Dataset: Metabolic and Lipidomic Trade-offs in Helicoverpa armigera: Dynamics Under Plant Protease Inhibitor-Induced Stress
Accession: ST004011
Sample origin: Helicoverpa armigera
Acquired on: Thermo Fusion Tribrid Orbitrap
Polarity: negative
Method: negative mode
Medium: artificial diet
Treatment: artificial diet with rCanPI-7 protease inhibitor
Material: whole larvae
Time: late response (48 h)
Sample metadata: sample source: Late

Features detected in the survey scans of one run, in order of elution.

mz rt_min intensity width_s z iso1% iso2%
808.7968 16.52 1.0e4 86 - - -
390.8812 16.52 9.8e3 82 - - -
647.3597 16.52 9.5e3 16 - - -
1026.6942 16.52 9.4e3 45 - - -
502.8507 16.55 1.0e5 115 - - -
401.9262 16.55 5.7e4 130 - - -
391.8975 16.55 2.8e4 115 - - -
318.9478 16.55 1.7e4 91 - - -
584.8156 16.55 1.1e4 104 - - -
323.9098 16.58 2.2e4 116 - - -
569.8449 16.58 1.6e4 107 - - -
1079.7469 16.58 9.8e3 30 - - -
519.8409 16.58 9.4e3 98 - - -
904.7635 16.61 1.1e4 86 - - -
1172.6985 16.61 9.4e3 9 - - -
910.7768 16.64 4.0e4 111 - - -
731.8363 16.64 2.5e4 111 - - -
841.7928 16.64 2.3e4 97 - - -
653.8195 16.64 1.4e4 102 - - -
596.8414 16.64 1.3e4 122 - - -
813.8110 16.64 1.3e4 68 - - -
378.2774 16.64 1.1e4 105 - - -
285.2075 16.67 1.3e4 146 - - -
916.7032 16.67 1.3e4 39 1 56 -
724.3399 16.67 1.3e4 54 - - -
655.3532 16.67 1.3e4 86 - - -
368.8725 16.67 9.3e3 95 - - -
762.7756 16.73 4.1e4 106 - - -
900.7479 16.73 3.0e4 104 - - -
707.8173 16.73 1.2e4 106 - - -
720.7910 16.73 1.2e4 107 - - -
698.7816 16.76 1.8e4 102 - - -
874.7865 16.76 1.5e4 74 - - -
1147.7348 16.76 9.7e3 25 - - -
527.8727 16.79 4.0e4 114 - - -
1044.7547 16.79 2.5e4 102 - - -
1036.7231 16.79 1.4e4 102 - - -
1124.7703 16.79 1.3e4 39 - - -
788.7783 16.79 9.4e3 70 - - -
375.9107 16.82 2.1e4 132 - - -
599.5309 16.82 1.3e4 84 - - -
733.8337 16.82 1.1e4 57 - - -
834.7571 16.82 1.1e4 64 - - -
820.3077 16.82 1.0e4 29 - - -
595.8604 16.85 3.9e4 111 - - -
830.7633 16.85 3.1e4 107 - - -
571.4989 16.85 1.1e4 77 - - -
633.1145 16.85 1.1e4 104 - - -
443.8983 16.88 3.8e4 128 - - -
663.8482 16.88 3.2e4 109 - - -
607.8498 16.88 2.0e4 81 - - -
597.8572 16.88 1.4e4 107 - - -
461.8821 16.88 1.4e4 100 - - -
826.3211 16.88 1.1e4 52 - - -
915.7917 16.88 9.3e3 20 - - -
1112.7422 16.91 1.6e4 99 1 82 -
899.7514 16.91 1.0e4 18 - - -
666.8074 16.91 9.7e3 61 - - -
682.9087 16.94 1.4e4 111 - - -
608.8483 17.00 2.0e4 88 - - -
799.8243 17.00 2.0e4 106 - - -
614.9212 17.00 1.4e4 114 - - -
1026.8050 17.00 9.6e3 18 - - -
308.9167 17.03 9.5e4 133 - - -
774.8014 17.03 7.7e4 111 - - -
671.8218 17.03 2.3e4 81 - - -
875.7848 17.03 1.7e4 70 - - -
530.9474 17.03 1.6e4 134 - - -
776.7981 17.03 1.3e4 105 - - -
574.8546 17.03 1.2e4 90 - - -
778.8178 17.06 3.2e4 84 - - -
641.8437 17.06 2.9e4 77 - - -
670.8232 17.06 1.6e4 91 - - -
723.3410 17.06 1.5e4 79 - - -
420.2512 17.06 1.3e4 126 - - -
870.7705 17.06 1.3e4 29 - - -
723.5369 17.06 1.2e4 68 - - -
961.2967 17.06 1.1e4 16 - - -
701.1027 17.06 1.0e4 93 - - -
604.8915 17.06 1.0e4 20 - - -
834.7576 17.06 9.4e3 22 - - -
240.9291 17.09 5.2e4 130 - - -
709.8314 17.09 2.9e4 90 - - -
642.8425 17.09 2.6e4 95 - - -
585.8317 17.09 1.8e4 105 - - -
603.8341 17.12 1.6e4 84 - - -
806.7990 17.12 1.6e4 88 - - -
695.5063 17.15 9.5e3 14 - - -
655.8165 17.18 1.0e4 93 - - -
390.8815 17.18 1.0e4 32 - - -
938.7577 17.18 1.0e4 38 - - -
1147.7346 17.18 9.5e3 16 - - -
663.4350 17.18 9.4e3 50 - - -
333.9387 17.21 5.0e4 134 - - -
705.8180 17.21 2.6e4 99 - - -
410.9579 17.21 1.7e4 121 - - -
546.9338 17.21 1.6e4 84 - - -
860.3149 17.21 1.3e4 45 - - -
665.8450 17.21 1.3e4 102 - - -
787.3134 17.21 1.2e4 27 - - -
768.7886 17.21 1.1e4 75 - - -
718.3267 17.21 9.5e3 18 - - -
842.7891 17.24 5.6e4 111 - - -
675.8377 17.24 3.4e4 79 - - -
710.8302 17.24 3.4e4 88 - - -
977.7671 17.24 2.2e4 97 - - -
691.4667 17.24 1.3e4 75 - - -
792.3277 17.24 1.2e4 16 - - -
393.8946 17.24 9.9e3 29 - - -
647.3600 17.24 9.6e3 16 - - -
537.9016 17.27 7.0e4 123 - - -
943.7722 17.27 1.7e4 83 1 79 -
927.3033 17.27 1.3e4 75 - - -
1114.7398 17.30 1.3e4 99 - - -
1079.7463 17.30 1.3e4 45 - - -
444.8991 17.30 1.1e4 56 - - -
840.7920 17.33 8.2e4 113 - - -
1046.7521 17.33 2.0e4 100 - - -
708.8108 17.33 1.8e4 107 - - -
711.8277 17.33 9.8e3 34 - - -
908.7796 17.36 6.1e4 113 1 37 -
744.8241 17.36 3.3e4 70 - - -
978.7644 17.36 2.8e4 113 - - -
773.8055 17.36 2.7e4 102 - - -
809.8535 17.36 1.9e4 117 - - -
935.7998 17.36 1.1e4 93 - - -
292.9874 17.36 1.0e4 27 - - -
676.8362 17.39 3.4e4 91 1 38 -
777.8192 17.39 3.0e4 88 - - -
739.8094 17.39 2.2e4 68 - - -
640.8226 17.39 2.0e4 111 - - -
775.8043 17.39 1.1e4 102 - - -
1104.7104 17.39 1.0e4 86 - - -
756.8269 17.39 9.8e3 18 - - -
458.8690 17.42 2.0e4 132 - - -
689.3473 17.42 1.8e4 59 1 59 -
825.3223 17.42 1.5e4 74 - - -
717.8456 17.42 1.4e4 125 - - -
498.9140 17.42 1.3e4 109 - - -
656.3521 17.42 1.1e4 11 - - -
626.3742 17.42 1.0e4 40 - - -
647.8607 17.45 6.0e4 117 - - -
846.8054 17.45 2.9e4 61 1 39 -
845.8067 17.45 2.3e4 86 - - -
807.7970 17.45 2.1e4 79 - - -
757.3348 17.45 1.6e4 32 - - -
307.9230 17.45 1.6e4 122 - - -
1180.7295 17.45 1.5e4 68 - - -
394.9719 17.45 1.4e4 134 - - -
573.8562 17.45 1.3e4 63 - - -
750.8960 17.45 1.2e4 54 - - -
995.2903 17.45 9.4e3 27 - - -
976.7672 17.48 4.2e4 111 - - -
1045.7543 17.48 1.7e4 70 - - -
859.3158 17.48 1.4e4 93 - - -
745.8231 17.48 1.2e4 86 - - -
972.7516 17.48 1.1e4 20 - - -
813.3132 17.48 9.6e3 20 - - -
811.8130 17.51 3.2e4 79 - - -
812.8117 17.51 2.8e4 84 - - -
613.8627 17.51 2.6e4 79 - - -
867.8122 17.51 1.6e4 99 - - -
1010.7612 17.51 1.4e4 66 - - -
942.7740 17.51 1.4e4 88 - - -
877.8415 17.51 1.4e4 106 - - -
672.8211 17.51 1.2e4 86 - - -
681.8507 17.54 4.4e4 63 - - -
743.8253 17.54 3.6e4 83 - - -
948.7868 17.54 2.7e4 34 - - -
947.7880 17.54 2.6e4 38 - - -
914.7929 17.54 2.2e4 50 1 48 -
894.3085 17.54 1.4e4 57 - - -
784.3333 17.54 1.3e4 38 - - -
818.3278 17.54 1.1e4 23 - - -
664.8290 17.54 1.1e4 111 - - -
928.3025 17.54 1.1e4 31 - - -
981.7823 17.57 2.6e4 38 1 92 39
879.8004 17.57 2.4e4 61 - - -
1016.7746 17.57 2.3e4 50 1 53 -
694.3617 17.57 1.8e4 65 - - -
1118.7559 17.57 1.8e4 52 - - -
581.8705 17.57 1.7e4 123 - - -
666.9230 17.57 1.6e4 118 - - -
715.3478 17.57 1.6e4 38 - - -
1117.7566 17.57 1.4e4 72 - - -
647.3599 17.57 1.2e4 14 - - -
881.7988 17.57 9.9e3 52 - - -
715.8477 17.60 6.7e4 106 - - -
749.3413 17.60 2.3e4 20 - - -
1152.7492 17.60 2.0e4 25 1 55 -
1049.7695 17.60 2.0e4 41 1 98 58
728.3555 17.60 1.8e4 31 - - -
660.3683 17.60 1.6e4 45 - - -
866.7943 17.60 1.4e4 108 - - -
785.8337 17.60 1.2e4 115 - - -
631.3896 17.60 1.1e4 25 - - -
1147.7349 17.60 1.0e4 14 - - -
783.8349 17.63 7.1e4 92 - - -
816.8277 17.63 6.8e4 43 1 64 23
884.8152 17.63 5.3e4 38 1 77 26
